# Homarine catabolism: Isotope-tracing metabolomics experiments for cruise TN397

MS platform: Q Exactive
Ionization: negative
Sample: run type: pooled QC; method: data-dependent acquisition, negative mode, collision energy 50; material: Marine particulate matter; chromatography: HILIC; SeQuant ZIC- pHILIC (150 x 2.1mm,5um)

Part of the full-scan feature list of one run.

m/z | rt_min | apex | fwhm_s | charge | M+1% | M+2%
61.0166 | 18.98 | 5.2e5 | 1 | - | - | -
75.0075 | 18.98 | 1.3e5 | 15 | - | - | -
115.0389 | 18.98 | 9.9e4 | 163 | - | - | -
68.0129 | 18.98 | 3.3e5 | 8 | - | - | -
136.0506 | 18.98 | 2.2e5 | 3 | - | - | -
86.0235 | 18.98 | 1.9e5 | 7 | - | - | -
66.0084 | 18.98 | 1.6e5 | 1 | - | - | -
133.9841 | 18.99 | 1.5e5 | 22 | - | - | -
61.0169 | 18.99 | 2.0e5 | 1 | - | - | -
76.9868 | 19.01 | 1.6e5 | 1 | - | - | -
122.0349 | 19.01 | 1.3e5 | 1 | - | - | -
111.0189 | 19.01 | 8.4e4 | 4 | - | - | -
61.0172 | 19.03 | 3.0e5 | 2 | - | - | -
91.0290 | 19.03 | 3.0e5 | 5 | - | - | -
87.0439 | 19.03 | 2.0e5 | 45 | - | - | -
82.0398 | 19.03 | 1.9e5 | 2 | - | - | -
121.0284 | 19.04 | 1.3e5 | 12 | - | - | -
96.9589 | 19.06 | 2.1e5 | 3 | - | - | -
61.0006 | 19.06 | 2.1e5 | 19 | - | - | -
122.0349 | 19.07 | 8.4e4 | 6 | - | - | -
61.0165 | 19.08 | 2.5e5 | 1 | - | - | -
61.1148 | 19.08 | 1.4e5 | 2 | - | - | -
76.9868 | 19.08 | 1.2e5 | 2 | - | - | -
109.0396 | 19.09 | 3.7e5 | 5 | - | - | -
98.0236 | 19.09 | 1.2e5 | 11 | - | - | -
136.0506 | 19.09 | 1.0e5 | 3 | - | - | -
145.0510 | 19.09 | 7.8e4 | 4 | - | - | -
82.0399 | 19.12 | 2.5e5 | 9 | 1 | 5 | -
135.9441 | 19.12 | 1.8e5 | 7 | - | - | -
86.0235 | 19.12 | 1.4e5 | 11 | - | - | -
91.0290 | 19.14 | 3.1e5 | 3 | - | - | -
109.0396 | 19.15 | 4.5e5 | 9 | - | - | -
145.0510 | 19.15 | 1.0e5 | 5 | - | - | -
122.0349 | 19.15 | 9.9e4 | 3 | - | - | -
97.0395 | 19.15 | 8.6e4 | 16 | - | - | -
131.0354 | 19.15 | 7.4e4 | 1 | - | - | -
96.9589 | 19.15 | 2.3e5 | 18 | - | - | -
61.0174 | 19.15 | 1.9e5 | 1 | - | - | -
61.0166 | 19.16 | 5.1e5 | 3 | - | - | -
115.0753 | 19.16 | 2.0e5 | 16 | - | - | -
101.0596 | 19.16 | 1.3e5 | 6 | - | - | -
91.0290 | 19.18 | 2.8e5 | 2 | - | - | -
107.0352 | 19.18 | 2.3e5 | 2 | - | - | -
101.0596 | 19.21 | 1.3e5 | 42 | - | - | -
98.9657 | 19.22 | 4.5e5 | 11 | - | - | -
61.0164 | 19.25 | 3.6e5 | 4 | - | - | -
61.0171 | 19.25 | 4.1e5 | 1 | - | - | -
109.0396 | 19.27 | 4.0e5 | 2 | - | - | -
91.0289 | 19.27 | 2.7e5 | 3 | - | - | -
145.0510 | 19.27 | 1.0e5 | 2 | - | - | -
133.9841 | 19.29 | 1.5e5 | 36 | - | - | -
112.9981 | 19.29 | 7.3e4 | 26 | - | - | -
61.0166 | 19.33 | 4.8e5 | 2 | - | - | -
91.0290 | 19.33 | 2.8e5 | 4 | 1 | 7 | -
136.0506 | 19.33 | 8.3e4 | 1 | - | - | -
134.0349 | 19.33 | 7.8e4 | 1 | - | - | -
145.0510 | 19.33 | 7.5e4 | 1 | - | - | -
88.0028 | 19.34 | 7.3e4 | 43 | - | - | -
61.1149 | 19.36 | 1.3e5 | 5 | - | - | -
121.0284 | 19.36 | 1.2e5 | 12 | - | - | -
92.9587 | 19.42 | 7.7e4 | 6 | - | - | -
109.0396 | 19.42 | 4.0e5 | 7 | 1 | 5 | -
107.0352 | 19.42 | 3.3e5 | 1 | - | - | -
91.0290 | 19.42 | 2.8e5 | 3 | 1 | 8 | -
132.0557 | 19.42 | 1.8e5 | 1 | - | - | -
92.0242 | 19.42 | 1.5e5 | 2 | - | - | -
105.0447 | 19.42 | 1.1e5 | 2 | - | - | -
120.0556 | 19.42 | 1.1e5 | 2 | - | - | -
122.0349 | 19.42 | 9.5e4 | 2 | - | - | -
145.0510 | 19.42 | 9.3e4 | 1 | - | - | -
93.0082 | 19.42 | 9.2e4 | 2 | - | - | -
134.0349 | 19.42 | 8.9e4 | 2 | - | - | -
136.0506 | 19.42 | 8.8e4 | 2 | - | - | -
148.0507 | 19.42 | 8.7e4 | 1 | - | - | -
131.0353 | 19.42 | 7.8e4 | 1 | - | - | -
118.0400 | 19.42 | 7.8e4 | 1 | - | - | -
90.0086 | 19.42 | 7.8e4 | 2 | - | - | -
61.0170 | 19.43 | 4.6e5 | 1 | - | - | -
82.0398 | 19.43 | 2.3e5 | 20 | - | - | -
86.0235 | 19.43 | 1.5e5 | 18 | - | - | -
95.0239 | 19.43 | 9.9e4 | 10 | - | - | -
97.0395 | 19.43 | 8.3e4 | 52 | - | - | -
75.0075 | 19.46 | 1.2e5 | 20 | - | - | -
121.0284 | 19.46 | 1.3e5 | 30 | - | - | -
109.0396 | 19.47 | 2.9e5 | 4 | - | - | -
91.0290 | 19.47 | 2.2e5 | 6 | - | - | -
75.0075 | 19.48 | 1.2e5 | 21 | - | - | -
61.0163 | 19.50 | 2.4e5 | 1 | - | - | -
61.0169 | 19.51 | 4.6e5 | 2 | 1 | 5 | -
109.0396 | 19.58 | 3.3e5 | 8 | - | - | -
91.0290 | 19.58 | 2.4e5 | 2 | - | - | -
82.0398 | 19.58 | 1.9e5 | 5 | - | - | -
75.9934 | 19.60 | 3.4e5 | 145 | - | - | -
61.1148 | 19.60 | 1.2e5 | 1 | - | - | -
80.9640 | 19.62 | 2.3e5 | 11 | - | - | -
61.0178 | 19.62 | 1.3e5 | 1 | - | - | -
94.9919 | 19.62 | 7.8e4 | 10 | - | - | -
61.0162 | 19.63 | 4.8e5 | 1 | 1 | 4 | 6
211.9117 | 19.63 | 7.4e4 | 3 | - | - | -
135.9441 | 19.69 | 2.4e5 | 83 | - | - | -
101.0232 | 19.71 | 8.3e4 | 141 | - | - | -
75.9934 | 19.72 | 3.4e5 | 17 | - | - | -
140.9646 | 19.73 | 7.8e4 | 122 | - | - | -
86.0235 | 19.74 | 1.2e5 | 99 | - | - | -
61.0174 | 19.75 | 4.6e5 | 2 | - | - | -
98.9656 | 19.76 | 3.0e5 | 4 | - | - | -
143.1068 | 19.76 | 1.0e5 | 193 | - | - | -
107.0351 | 19.77 | 2.1e5 | 1 | - | - | -
87.0075 | 19.77 | 1.2e5 | 99 | - | - | -
109.0396 | 19.77 | 2.8e5 | 6 | - | - | -
134.8936 | 19.78 | 1.7e5 | 2 | - | - | -
136.9390 | 19.78 | 1.5e5 | 2 | - | - | -
109.0396 | 19.79 | 3.3e5 | 4 | - | - | -
82.0398 | 19.79 | 2.1e5 | 14 | - | - | -
115.0753 | 19.79 | 2.0e5 | 22 | - | - | -
107.0351 | 19.81 | 4.4e5 | 1 | - | - | -
134.8936 | 19.81 | 4.3e5 | 1 | - | - | -
61.0166 | 19.81 | 3.3e5 | 2 | - | - | -
136.9390 | 19.81 | 2.9e5 | 1 | - | - | -
98.9547 | 19.81 | 2.2e5 | 1 | - | - | -
91.0290 | 19.81 | 2.2e5 | 15 | - | - | -
80.9156 | 19.81 | 1.8e5 | 4 | - | - | -
132.0557 | 19.81 | 1.5e5 | 1 | - | - | -
78.9177 | 19.81 | 1.3e5 | 1 | - | - | -
121.0508 | 19.81 | 1.2e5 | 1 | - | - | -
137.9396 | 19.81 | 1.1e5 | 68 | - | - | -
122.0347 | 19.81 | 1.0e5 | 1 | - | - | -
148.0507 | 19.81 | 9.9e4 | 1 | - | - | -
145.0510 | 19.81 | 9.9e4 | 1 | - | - | -
120.0556 | 19.81 | 9.6e4 | 1 | - | - | -
136.0506 | 19.81 | 9.0e4 | 1 | - | - | -
152.9167 | 19.81 | 8.2e4 | 1 | - | - | -
84.0079 | 19.81 | 7.8e4 | 20 | - | - | -
131.0353 | 19.81 | 7.7e4 | 1 | - | - | -
257.9391 | 19.81 | 7.3e4 | 1 | - | - | -
91.0209 | 19.81 | 1.7e5 | 216 | - | - | -
61.0170 | 19.83 | 4.3e5 | 2 | 1 | 4 | -
61.1148 | 19.84 | 9.8e4 | 2 | - | - | -
173.1037 | 19.85 | 1.8e5 | 19 | - | - | -
61.0168 | 19.89 | 4.5e5 | 2 | - | - | -
75.0075 | 19.92 | 1.0e5 | 9 | - | - | -
101.0596 | 19.94 | 1.3e5 | 3 | - | - | -
87.0439 | 19.94 | 1.9e5 | 1 | - | - | -
94.9919 | 19.96 | 7.6e4 | 29 | - | - | -
87.0439 | 19.96 | 1.8e5 | 2 | - | - | -
61.0166 | 20.01 | 3.5e5 | 1 | - | - | -
96.9589 | 20.02 | 1.8e5 | 11 | - | - | -
61.0173 | 20.03 | 4.0e5 | 2 | - | - | -
61.1149 | 20.05 | 1.2e5 | 6 | - | - | -
61.0006 | 20.06 | 1.7e5 | 6 | - | - | -
82.0399 | 20.08 | 2.0e5 | 53 | - | - | -
101.0596 | 20.09 | 1.3e5 | 11 | - | - | -
92.0494 | 20.10 | 1.0e5 | 255 | - | - | -
75.9934 | 20.13 | 3.6e5 | 102 | - | - | -
61.1149 | 20.14 | 1.2e5 | 2 | - | - | -
133.9841 | 20.14 | 1.4e5 | 18 | - | - | -
61.0173 | 20.17 | 2.3e5 | 1 | - | - | -
101.0596 | 20.17 | 1.2e5 | 5 | - | - | -
61.0007 | 20.18 | 1.6e5 | 3 | - | - | -
61.0166 | 20.19 | 5.3e5 | 2 | - | - | -
61.0171 | 20.27 | 3.1e5 | 2 | - | - | -
94.9919 | 20.30 | 8.4e4 | 7 | - | - | -
61.1148 | 20.31 | 1.1e5 | 6 | - | - | -
61.0171 | 20.32 | 4.6e5 | 2 | - | - | -
96.9589 | 20.35 | 2.1e5 | 18 | - | - | -
109.0396 | 20.39 | 2.7e5 | 42 | - | - | -
132.0557 | 20.39 | 7.9e4 | 6 | - | - | -
87.0075 | 20.43 | 1.2e5 | 34 | - | - | -
137.9396 | 20.43 | 7.2e4 | 45 | - | - | -
61.0173 | 20.44 | 4.5e5 | 2 | 1 | 6 | 5
61.0010 | 20.46 | 1.4e5 | 2 | - | - | -
61.0006 | 20.48 | 1.8e5 | 12 | - | - | -
61.1149 | 20.49 | 1.1e5 | 2 | - | - | -
75.0075 | 20.50 | 1.2e5 | 39 | - | - | -
88.0028 | 20.50 | 7.5e4 | 61 | - | - | -
61.0164 | 20.52 | 3.7e5 | 1 | 1 | 6 | -
134.9809 | 20.52 | 1.6e5 | 276 | - | - | -
100.9845 | 20.53 | 8.0e4 | 260 | - | - | -
112.9981 | 20.55 | 7.5e4 | 45 | - | - | -
101.0596 | 20.57 | 1.3e5 | 22 | - | - | -
109.0396 | 20.58 | 2.4e5 | 5 | - | - | -
91.0290 | 20.58 | 1.9e5 | 48 | - | - | -
132.0557 | 20.58 | 1.2e5 | 3 | - | - | -
61.0173 | 20.59 | 2.8e5 | 1 | - | - | -
61.0166 | 20.60 | 3.8e5 | 2 | - | - | -
61.0169 | 20.65 | 4.1e5 | 1 | 1 | 4 | -
61.0165 | 20.67 | 4.4e5 | 3 | - | - | -
61.0172 | 20.68 | 4.1e5 | 2 | - | - | -
61.0011 | 20.68 | 9.9e4 | 1 | - | - | -
61.1149 | 20.69 | 1.1e5 | 3 | - | - | -
135.9441 | 20.71 | 1.7e5 | 35 | - | - | -
61.0170 | 20.73 | 4.2e5 | 1 | - | - | -
91.0290 | 20.75 | 1.9e5 | 3 | - | - | -
101.0596 | 20.75 | 1.3e5 | 21 | - | - | -
61.0172 | 20.77 | 4.6e5 | 1 | - | - | -
109.0396 | 20.78 | 2.7e5 | 16 | - | - | -
82.0398 | 20.78 | 1.8e5 | 3 | - | - | -
61.1149 | 20.79 | 1.3e5 | 3 | - | - | -
61.0166 | 20.80 | 4.9e5 | 2 | - | - | -
115.0753 | 20.81 | 2.2e5 | 54 | - | - | -
61.0007 | 20.83 | 1.7e5 | 3 | - | - | -
61.0173 | 20.83 | 1.8e5 | 1 | - | - | -
61.0166 | 20.87 | 4.9e5 | 1 | - | - | -
61.0173 | 20.88 | 1.9e5 | 2 | - | - | -
61.1149 | 20.88 | 1.3e5 | 2 | - | - | -
94.9919 | 20.88 | 1.0e5 | 45 | - | - | -
115.0753 | 20.91 | 2.0e5 | 6 | - | - | -
82.0399 | 20.91 | 1.8e5 | 8 | - | - | -
80.9640 | 20.92 | 2.3e5 | 66 | - | - | -
61.0173 | 20.94 | 3.1e5 | 1 | - | - | -
61.0165 | 20.94 | 3.6e5 | 1 | - | - | -
82.0398 | 20.94 | 1.9e5 | 4 | - | - | -
91.0290 | 20.94 | 1.8e5 | 26 | 1 | 8 | -
95.0239 | 20.94 | 8.0e4 | 36 | - | - | -
111.0553 | 20.94 | 7.8e4 | 159 | - | - | -
134.9809 | 20.95 | 1.6e5 | 17 | - | - | -
101.0596 | 20.97 | 1.4e5 | 5 | - | - | -
80.9640 | 20.98 | 2.2e5 | 3 | - | - | -
121.0284 | 21.00 | 1.4e5 | 85 | - | - | -
98.9657 | 21.01 | 3.3e5 | 24 | - | - | -
61.0165 | 21.01 | 3.2e5 | 2 | - | - | -
80.9640 | 21.02 | 2.1e5 | 3 | - | - | -
109.0396 | 21.03 | 3.0e5 | 19 | - | - | -
132.0557 | 21.03 | 1.0e5 | 7 | - | - | -
61.1148 | 21.03 | 1.2e5 | 2 | - | - | -
101.0596 | 21.07 | 1.4e5 | 55 | - | - | -
61.0166 | 21.07 | 3.9e5 | 1 | - | - | -
96.9589 | 21.08 | 3.2e5 | 2 | - | - | -
61.0009 | 21.10 | 1.4e5 | 2 | - | - | -
133.9841 | 21.12 | 1.4e5 | 86 | - | - | -
61.0172 | 21.14 | 4.7e5 | 2 | 1 | 3 | 3
61.0165 | 21.15 | 4.4e5 | 2 | 1 | 4 | 3
75.0075 | 21.15 | 1.2e5 | 32 | - | - | -
61.0006 | 21.16 | 1.8e5 | 38 | - | - | -
87.0075 | 21.16 | 1.2e5 | 73 | - | - | -
80.9640 | 21.18 | 2.3e5 | 8 | - | - | -
82.0398 | 21.18 | 1.8e5 | 2 | - | - | -
75.0075 | 21.18 | 1.1e5 | 1 | - | - | -
136.9391 | 21.19 | 9.4e4 | 2 | - | - | -
61.0171 | 21.20 | 3.0e5 | 3 | - | - | -
82.0399 | 21.21 | 1.8e5 | 3 | - | - | -
80.9640 | 21.25 | 2.2e5 | 6 | - | - | -
61.0172 | 21.27 | 3.8e5 | 1 | - | - | -
61.1149 | 21.27 | 1.1e5 | 2 | - | - | -
98.9657 | 21.28 | 3.3e5 | 14 | - | - | -
75.0075 | 21.28 | 1.4e5 | 23 | - | - | -
61.0166 | 21.28 | 4.5e5 | 2 | - | - | -
100.9845 | 21.29 | 7.7e4 | 55 | - | - | -
87.0439 | 21.30 | 1.9e5 | 88 | - | - | -
61.0171 | 21.33 | 2.2e5 | 1 | - | - | -
91.0290 | 21.37 | 1.7e5 | 9 | - | - | -
115.0389 | 21.38 | 1.0e5 | 128 | - | - | -
94.9919 | 21.40 | 9.2e4 | 4 | - | - | -
61.0169 | 21.41 | 2.6e5 | 3 | - | - | -
109.0396 | 21.41 | 2.4e5 | 4 | - | - | -
98.9656 | 21.43 | 2.9e5 | 2 | - | - | -
86.0235 | 21.43 | 1.1e5 | 32 | - | - | -
82.0398 | 21.44 | 2.1e5 | 31 | - | - | -
121.0284 | 21.44 | 1.2e5 | 8 | - | - | -
84.0079 | 21.44 | 7.5e4 | 82 | - | - | -
61.1148 | 21.44 | 1.2e5 | 2 | - | - | -
61.0166 | 21.47 | 4.3e5 | 2 | 1 | 3 | -
98.9656 | 21.47 | 3.3e5 | 6 | - | - | -
107.0351 | 21.47 | 1.8e5 | 4 | - | - | -
136.9390 | 21.47 | 1.6e5 | 1 | - | - | -
80.9156 | 21.47 | 1.2e5 | 2 | - | - | -
121.0284 | 21.47 | 1.1e5 | 2 | - | - | -
98.9547 | 21.47 | 1.1e5 | 1 | - | - | -
134.8936 | 21.47 | 1.0e5 | 1 | - | - | -
78.9177 | 21.47 | 9.4e4 | 2 | - | - | -
109.0396 | 21.48 | 2.7e5 | 8 | - | - | -
91.0289 | 21.48 | 1.6e5 | 18 | 1 | 8 | -
80.9640 | 21.50 | 2.3e5 | 17 | - | - | -
96.9589 | 21.51 | 3.6e5 | 2 | - | - | -
96.9589 | 21.54 | 2.5e5 | 3 | - | - | -
98.9656 | 21.55 | 2.2e5 | 1 | - | - | -
115.0753 | 21.55 | 2.1e5 | 70 | - | - | -
61.0173 | 21.56 | 1.9e5 | 2 | - | - | -
87.0439 | 21.59 | 1.9e5 | 16 | - | - | -
135.9441 | 21.59 | 1.3e5 | 12 | - | - | -
94.9919 | 21.59 | 1.1e5 | 5 | - | - | -
61.0171 | 21.61 | 3.2e5 | 1 | - | - | -
109.0396 | 21.61 | 2.6e5 | 5 | - | - | -
94.9919 | 21.65 | 9.2e4 | 2 | - | - | -
123.0553 | 21.65 | 8.0e4 | 74 | - | - | -
109.0395 | 21.65 | 2.6e5 | 1 | - | - | -
61.0165 | 21.65 | 2.4e5 | 1 | - | - | -
98.9656 | 21.66 | 3.4e5 | 10 | - | - | -
109.0395 | 21.67 | 2.1e5 | 1 | - | - | -
61.0165 | 21.69 | 3.8e5 | 1 | - | - | -
94.9919 | 21.69 | 1.0e5 | 4 | - | - | -
133.9841 | 21.71 | 1.4e5 | 13 | - | - | -
91.0289 | 21.73 | 1.5e5 | 4 | - | - | -
61.0166 | 21.74 | 4.7e5 | 2 | - | - | -
98.9656 | 21.74 | 2.6e5 | 4 | - | - | -
61.0174 | 21.75 | 2.2e5 | 1 | - | - | -
121.0284 | 21.76 | 1.3e5 | 26 | 1 | 9 | -
61.0166 | 21.79 | 4.4e5 | 2 | - | - | -
61.0172 | 21.80 | 3.7e5 | 2 | - | - | -
91.0289 | 21.80 | 1.5e5 | 2 | - | - | -
61.1149 | 21.81 | 1.2e5 | 1 | - | - | -
61.0172 | 21.86 | 2.9e5 | 1 | - | - | -
61.1148 | 21.88 | 1.0e5 | 8 | - | - | -
98.9656 | 21.88 | 2.8e5 | 6 | - | - | -
133.9841 | 21.88 | 1.4e5 | 6 | - | - | -
91.0289 | 21.92 | 1.8e5 | 7 | - | - | -
94.9919 | 21.93 | 1.0e5 | 11 | - | - | -
109.0396 | 21.94 | 2.5e5 | 16 | - | - | -
61.0174 | 21.94 | 2.4e5 | 2 | 1 | 8 | -
91.0289 | 21.94 | 1.6e5 | 6 | - | - | -
98.9656 | 21.94 | 2.7e5 | 3 | - | - | -
61.0168 | 21.94 | 4.4e5 | 3 | 1 | 4 | -
75.9934 | 21.94 | 3.5e5 | 16 | - | - | -
75.0075 | 21.95 | 1.4e5 | 26 | - | - | -
80.9640 | 21.95 | 2.3e5 | 11 | - | - | -
61.0165 | 21.96 | 3.5e5 | 4 | - | - | -
121.0284 | 21.97 | 1.3e5 | 23 | - | - | -
94.9919 | 21.97 | 9.9e4 | 1 | - | - | -
135.9441 | 21.97 | 1.7e5 | 30 | - | - | -
133.9841 | 21.99 | 1.4e5 | 9 | - | - | -
94.9919 | 22.01 | 1.2e5 | 9 | - | - | -
109.0396 | 22.02 | 2.4e5 | 6 | - | - | -
61.1148 | 22.02 | 1.3e5 | 2 | - | - | -
101.0596 | 22.06 | 1.2e5 | 9 | - | - | -
109.0395 | 22.07 | 2.6e5 | 3 | - | - | -
98.9656 | 22.08 | 3.0e5 | 9 | - | - | -
101.0596 | 22.08 | 1.4e5 | 3 | - | - | -
61.0164 | 22.09 | 4.4e5 | 1 | - | - | -
61.0168 | 22.09 | 4.2e5 | 1 | - | - | -
75.0075 | 22.11 | 1.6e5 | 8 | - | - | -
98.9656 | 22.12 | 2.6e5 | 2 | - | - | -
94.9919 | 22.12 | 1.0e5 | 7 | - | - | -
61.0166 | 22.14 | 3.7e5 | 3 | - | - | -
80.9640 | 22.14 | 2.2e5 | 19 | - | - | -
75.0075 | 22.16 | 1.6e5 | 5 | - | - | -
115.0753 | 22.19 | 1.7e5 | 1 | - | - | -
135.9441 | 22.21 | 1.6e5 | 38 | - | - | -
88.0028 | 22.22 | 7.3e4 | 72 | - | - | -
87.0439 | 22.22 | 1.9e5 | 44 | 1 | 5 | -
98.9657 | 22.23 | 2.5e5 | 13 | - | - | -
115.0753 | 22.23 | 1.9e5 | 11 | - | - | -
101.0596 | 22.23 | 1.2e5 | 11 | - | - | -
61.0167 | 22.23 | 5.2e5 | 2 | - | - | -
61.1148 | 22.24 | 1.1e5 | 1 | - | - | -
94.9919 | 22.29 | 1.2e5 | 7 | - | - | -
61.0172 | 22.29 | 2.9e5 | 2 | - | - | -
96.9589 | 22.32 | 2.8e5 | 1 | - | - | -
82.0398 | 22.32 | 1.8e5 | 40 | - | - | -
115.0389 | 22.33 | 1.1e5 | 32 | - | - | -
137.9396 | 22.33 | 7.4e4 | 69 | - | - | -
75.0075 | 22.34 | 1.9e5 | 11 | - | - | -
94.9919 | 22.34 | 1.0e5 | 2 | - | - | -
61.0175 | 22.35 | 3.7e5 | 2 | 1 | 7 | 6
75.9934 | 22.35 | 3.5e5 | 28 | - | - | -
61.1149 | 22.35 | 9.5e4 | 3 | - | - | -
91.0290 | 22.36 | 1.8e5 | 17 | - | - | -
96.9589 | 22.37 | 5.4e5 | 1 | - | - | -
94.9919 | 22.39 | 1.2e5 | 3 | - | - | -
96.9589 | 22.40 | 5.3e5 | 1 | - | - | -
82.0398 | 22.41 | 1.8e5 | 6 | - | - | -
99.0188 | 22.41 | 8.9e4 | 70 | - | - | -
61.0167 | 22.42 | 5.1e5 | 3 | 1 | 4 | -
98.9656 | 22.42 | 3.1e5 | 7 | - | - | -
61.0174 | 22.43 | 3.2e5 | 2 | 1 | 6 | 5
94.9919 | 22.44 | 1.0e5 | 1 | - | - | -
87.0075 | 22.46 | 1.2e5 | 24 | - | - | -
115.0753 | 22.46 | 1.8e5 | 4 | - | - | -
109.0396 | 22.46 | 3.0e5 | 34 | - | - | -
61.0165 | 22.48 | 5.3e5 | 1 | - | - | -
96.9589 | 22.48 | 3.5e5 | 1 | - | - | -
61.0172 | 22.48 | 3.6e5 | 1 | - | - | -
115.0753 | 22.48 | 1.8e5 | 2 | - | - | -
61.0006 | 22.48 | 1.7e5 | 12 | - | - | -
121.0284 | 22.53 | 1.3e5 | 24 | - | - | -
98.9657 | 22.54 | 2.9e5 | 24 | - | - | -
61.1148 | 22.55 | 1.2e5 | 3 | - | - | -
75.0075 | 22.56 | 1.9e5 | 15 | - | - | -
82.0399 | 22.56 | 1.8e5 | 8 | - | - | -
94.9919 | 22.57 | 1.2e5 | 9 | - | - | -
143.1068 | 22.64 | 1.0e5 | 88 | - | - | -
61.0007 | 22.66 | 1.8e5 | 10 | - | - | -
75.0075 | 22.67 | 1.9e5 | 1 | - | - | -
61.0172 | 22.68 | 3.3e5 | 2 | - | - | -
115.0753 | 22.69 | 2.2e5 | 26 | - | - | -
101.0596 | 22.69 | 1.4e5 | 19 | - | - | -
61.0166 | 22.71 | 4.8e5 | 3 | - | - | -
75.0075 | 22.71 | 1.8e5 | 2 | - | - | -
61.0173 | 22.72 | 3.2e5 | 1 | 1 | 6 | -
88.0392 | 22.72 | 9.0e4 | 225 | - | - | -
96.9589 | 22.72 | 4.6e5 | 1 | - | - | -
75.9934 | 22.75 | 3.8e5 | 24 | - | - | -
84.0079 | 22.75 | 7.5e4 | 29 | - | - | -
91.0290 | 22.76 | 2.1e5 | 15 | - | - | -
87.0439 | 22.76 | 1.8e5 | 21 | - | - | -
133.9841 | 22.76 | 1.6e5 | 46 | - | - | -
80.9640 | 22.77 | 2.3e5 | 7 | - | - | -
82.0399 | 22.78 | 2.0e5 | 7 | - | - | -
95.0239 | 22.78 | 8.1e4 | 55 | - | - | -
109.0396 | 22.79 | 3.6e5 | 11 | - | - | -
94.9919 | 22.81 | 1.5e5 | 14 | - | - | -
